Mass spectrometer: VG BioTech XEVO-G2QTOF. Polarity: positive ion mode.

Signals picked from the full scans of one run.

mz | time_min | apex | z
160.075 | 3.20 | 4.7e2 | -
322.093 | 3.21 | 3.9e2 | -
154.991 | 3.21 | 4.1e2 | -
128.951 | 3.21 | 6.2e2 | -
219.103 | 3.21 | 5.2e2 | -
110.020 | 3.22 | 3.9e2 | -
171.992 | 3.22 | 3.9e2 | -
169.978 | 3.22 | 6.7e2 | -
141.960 | 3.23 | 3.2e2 | -
171.989 | 3.23 | 3.2e2 | -
182.988 | 3.24 | 3.8e2 | -
130.966 | 3.25 | 7.1e2 | -
146.060 | 3.25 | 3.9e2 | -
208.065 | 3.25 | 4.9e2 | -
155.070 | 3.26 | 3.9e2 | -
141.957 | 3.26 | 3.3e2 | -
351.107 | 3.26 | 3.9e2 | -
147.044 | 3.27 | 4.8e2 | -
423.145 | 3.27 | 4.0e2 | -
182.988 | 3.27 | 4.5e2 | -
154.991 | 3.27 | 3.6e2 | -
648.076 | 3.28 | 4.5e2 | 1
147.046 | 3.28 | 5.6e2 | -
423.133 | 3.28 | 4.0e2 | -
110.022 | 3.28 | 3.2e2 | -
887.291 | 3.28 | 4.9e2 | -
208.070 | 3.28 | 4.4e2 | -
287.056 | 3.29 | 8.0e2 | 1
516.181 | 3.29 | 7.1e2 | -
794.135 | 3.29 | 3.3e2 | 1
744.237 | 3.29 | 4.4e2 | -
579.176 | 3.29 | 5.4e2 | -
174.111 | 3.29 | 3.5e2 | -
171.993 | 3.30 | 4.8e2 | -
516.172 | 3.30 | 5.0e2 | -
182.985 | 3.30 | 6.0e2 | -
128.107 | 3.30 | 4.2e2 | -
353.130 | 3.30 | 3.3e2 | -
579.166 | 3.31 | 4.7e2 | -
423.121 | 3.31 | 3.4e2 | -
110.020 | 3.31 | 4.7e2 | -
385.053 | 3.32 | 7.4e2 | -
369.080 | 3.32 | 3.1e2 | -
364.127 | 3.32 | 3.8e2 | -
742.210 | 3.33 | 3.9e2 | -
596.178 | 3.34 | 4.8e2 | -
434.113 | 3.34 | 4.4e2 | -
128.949 | 3.34 | 3.4e2 | -
169.977 | 3.34 | 7.0e2 | -
664.108 | 3.34 | 4.0e2 | -
665.118 | 3.35 | 6.3e2 | -
111.020 | 3.35 | 3.2e2 | -
293.116 | 3.35 | 6.3e2 | -
155.974 | 3.35 | 3.7e2 | -
607.156 | 3.36 | 5.9e2 | -
426.087 | 3.36 | 5.1e2 | -
442.053 | 3.36 | 3.9e2 | -
549.186 | 3.36 | 5.7e2 | -
487.060 | 3.36 | 5.1e2 | -
141.959 | 3.36 | 4.5e2 | -
442.046 | 3.36 | 4.2e2 | -
236.133 | 3.36 | 7.3e2 | -
827.178 | 3.36 | 4.9e2 | -
192.043 | 3.36 | 5.2e2 | -
608.157 | 3.36 | 5.0e2 | 2
414.088 | 3.37 | 8.2e2 | 1
409.118 | 3.37 | 6.3e2 | -
378.030 | 3.37 | 6.2e2 | -
127.040 | 3.37 | 5.6e2 | -
181.088 | 3.37 | 3.6e2 | -
379.033 | 3.37 | 3.2e2 | -
293.113 | 3.37 | 5.0e2 | -
145.051 | 3.37 | 4.5e2 | -
163.060 | 3.37 | 5.8e2 | -
209.045 | 3.37 | 4.1e2 | -
549.180 | 3.37 | 7.0e2 | -
665.131 | 3.37 | 5.6e2 | -
331.121 | 3.37 | 5.0e2 | -
193.049 | 3.37 | 3.9e2 | -
177.052 | 3.37 | 3.4e2 | -
378.023 | 3.38 | 6.7e2 | -
331.115 | 3.38 | 5.1e2 | -
414.594 | 3.38 | 3.7e2 | -
432.179 | 3.38 | 3.5e2 | 1
119.049 | 3.38 | 7.0e2 | -
427.089 | 3.38 | 5.7e2 | -
608.147 | 3.38 | 4.5e2 | -
827.159 | 3.38 | 4.3e2 | -
415.095 | 3.38 | 3.5e2 | 1
426.094 | 3.38 | 5.1e2 | -
161.061 | 3.38 | 3.7e2 | -
209.048 | 3.38 | 3.6e2 | -
664.109 | 3.38 | 9.3e2 | -
608.160 | 3.38 | 4.9e2 | -
404.153 | 3.38 | 4.4e2 | -
415.083 | 3.38 | 3.3e2 | -
432.191 | 3.38 | 5.4e2 | -
414.094 | 3.38 | 4.5e2 | -
409.110 | 3.39 | 8.9e2 | -
449.109 | 3.39 | 6.3e2 | -
